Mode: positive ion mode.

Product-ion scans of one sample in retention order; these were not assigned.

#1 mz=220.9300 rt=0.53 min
Big peaks, >33%: m/z 90.9765
Mid-size peaks, 8-33%: m/z 179.9787,192.9855,197.9890
Small peaks, <8%: m/z 82.0135,100.0242,105.0694,133.1014,136.9960,137.0594,161.0966,161.1329,174.9852,175.0754,175.1115,202.9703,203.0693,203.1062

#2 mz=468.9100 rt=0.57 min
Big peaks, >33%: m/z 216.9504,234.9606,258.9628,372.9447
Mid-size peaks, 8-33%: m/z 84.9596,217.9516,218.9829,235.9619,240.9522,276.9735,349.9434,354.8965,354.9344,372.9066
Small peaks, <8%: m/z 220.9809,274.9401,344.9495,348.9427

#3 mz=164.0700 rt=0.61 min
Big peaks, >33%: m/z 100.0241
Mid-size peaks, 8-33%: m/z 82.0137,118.0346,123.0400
Small peaks, <8%: m/z 141.0505,146.0296

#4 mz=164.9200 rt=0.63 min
Big peaks, >33%: m/z 100.0241,101.0249,164.9202
Mid-size peaks, 8-33%: m/z 83.0143,118.0347,119.0356,124.0413,142.0347,147.0915
Small peaks, <8%: m/z 82.0137,119.0189,119.0856,120.0805,123.0406,123.0915,141.0506,142.0518,160.0452

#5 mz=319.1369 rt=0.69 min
Big peaks, >33%: m/z 319.1349
Mid-size peaks, 8-33%: m/z 261.1303
Small peaks, <8%: m/z 80.9478,82.9450,90.9765,192.9859,216.0028,244.9482,258.9273,267.9640,272.9426,287.1039,301.0709,301.1158,301.1541

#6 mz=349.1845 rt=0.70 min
Big peaks, >33%: m/z 349.1813
Mid-size peaks, 8-33%: m/z 164.9203,317.1195
Small peaks, <8%: m/z 80.9478,82.9449,222.8791,256.8933,259.1137,274.9050,292.9146,317.1508,331.0810,331.1248,331.1644

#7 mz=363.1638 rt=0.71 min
Big peaks, >33%: m/z 363.1610
Mid-size peaks, 8-33%: m/z 80.9479,164.9202,294.8775,305.1559
Small peaks, <8%: m/z 82.9450,90.9765,158.9643,167.0698,226.8906,244.9011,301.1017,305.1892,345.0567,345.0990,345.1438,345.1841

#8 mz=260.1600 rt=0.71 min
Big peaks, >33%: m/z 172.9424,190.9530,195.9583,213.9690
Mid-size peaks, 8-33%: m/z 80.9479,82.9448,84.9596,96.0806,136.9213,154.9319,201.1131,214.1591,218.9486,225.0758,236.8687,236.9596,242.1540,243.0866

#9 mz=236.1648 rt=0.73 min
Big peaks, >33%: m/z 159.0649,236.1625
Mid-size peaks, 8-33%: m/z 80.9479,218.1169
Small peaks, <8%: m/z 91.0541,117.0543,124.0748,176.1065,177.0653,180.9816,190.1220,192.1000,194.9243,198.9256,198.9921,200.1051,218.0823,218.1528

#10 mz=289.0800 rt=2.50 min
Big peaks, >33%: m/z 231.0836,271.0707
Mid-size peaks, 8-33%: m/z 184.0755,227.0812

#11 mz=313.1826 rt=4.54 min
Big peaks, >33%: m/z 93.0699,95.0854,107.0854,109.0647,119.0854,123.0803,137.0595,145.1011,161.0961,189.0910,203.1065,231.1014,231.1375,249.1119,277.1065,277.1428,295.1165,313.1846

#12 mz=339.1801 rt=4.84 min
Big peaks, >33%: m/z 109.0646,257.1169,261.1481,275.1274,303.1219,303.1582,321.1334,339.1772
Mid-size peaks, 8-33%: m/z 105.0697,107.0854,123.0801,145.1009,161.0957,173.0960,187.1114,229.1222,293.1373,295.1729
